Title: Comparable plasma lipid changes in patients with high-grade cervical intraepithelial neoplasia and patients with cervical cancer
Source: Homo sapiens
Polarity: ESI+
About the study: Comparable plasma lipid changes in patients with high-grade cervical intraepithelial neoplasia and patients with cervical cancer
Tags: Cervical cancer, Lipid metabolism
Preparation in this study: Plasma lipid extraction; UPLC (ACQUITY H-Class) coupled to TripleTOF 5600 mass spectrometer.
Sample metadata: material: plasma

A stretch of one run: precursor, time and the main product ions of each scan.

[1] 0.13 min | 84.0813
"No.","m/z","RA"
"1","84.044","34"
"2","84.054","72"
"3","84.081","999"
"4","84.085","783"
"5","84.112","34"

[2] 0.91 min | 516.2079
"No.","m/z","RA"
"1","128.950","28"
"2","232.130","28"
"3","332.169","28"
"4","368.940","28"
"5","375.220","28"
"6","428.053","28"
"7","453.884","28"
"8","453.992","28"
"9","456.944","28"
"10","458.226","28"
"11","472.054","28"
"12","516.204","672"
"13","516.214","999"

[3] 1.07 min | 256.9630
"No.","m/z","RA"
"1","57.075","54"
"2","173.125","109"
"3","196.914","109"
"4","214.951","109"
"5","240.151","109"
"6","256.962","885"
"7","256.966","999"

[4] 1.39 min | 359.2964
"No.","m/z","RA"
"1","59.060","44"
"2","85.031","44"
"3","92.056","44"
"4","194.889","44"
"5","205.072","44"
"6","207.101","44"
"7","213.196","44"
"8","215.146","44"
"9","221.137","44"
"10","255.977","44"
"11","276.928","44"
"12","298.892","44"
"13","342.102","89"
"14","359.294","999"

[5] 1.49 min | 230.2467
"No.","m/z","RA"
"1","57.078","42"
"2","58.068","42"
"3","58.072","42"
"4","59.067","42"
"5","62.065","42"
"6","71.091","42"
"7","84.090","42"
"8","103.136","42"
"9","104.006","42"
"10","128.031","42"
"11","212.234","85"
"12","230.245","565"
"13","230.247","476"
"14","230.249","999"

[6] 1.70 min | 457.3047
"No.","m/z","RA"
"1","57.080","49"
"2","59.064","98"
"3","88.115","98"
"4","399.250","98"
"5","423.238","152"
"6","440.250","152"
"7","440.273","201"
"8","457.307","999"

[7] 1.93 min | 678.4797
"No.","m/z","RA"
"1","510.899","41"
"2","528.140","41"
"3","585.732","41"
"4","590.855","41"
"5","596.170","41"
"6","600.746","41"
"7","616.469","41"
"8","616.669","41"
"9","616.830","41"
"10","618.934","41"
"11","661.441","129"
"12","678.475","999"
"13","678.486","916"

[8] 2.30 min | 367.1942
"No.","m/z","RA"
"1","59.076","49"
"2","88.114","201"
"3","88.118","152"
"4","89.114","201"
"5","367.192","950"
"6","367.197","999"

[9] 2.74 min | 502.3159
"No.","m/z","RA"
"1","133.103","165"
"2","337.207","118"
"3","485.281","599"
"4","485.293","999"
"5","485.315","200"
"6","502.313","400"
"7","502.322","435"

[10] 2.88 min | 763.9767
"No.","m/z","RA"
"1","104.105","42"
"2","600.445","84"
"3","763.971","704"
"4","763.979","969"
"5","763.987","999"

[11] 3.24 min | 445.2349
"No.","m/z","RA"
"1","59.061","173"
"2","59.072","84"
"3","341.018","84"
"4","429.085","173"
"5","445.229","999"
"6","445.235","911"

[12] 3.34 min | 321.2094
"No.","m/z","RA"
"1","59.072","42"
"2","69.077","42"
"3","104.989","42"
"4","119.018","42"
"5","154.928","42"
"6","160.062","42"
"7","181.102","42"
"8","182.094","42"
"9","201.106","42"
"10","207.113","42"
"11","218.848","42"
"12","260.952","85"
"13","321.209","999"
"14","321.214","476"
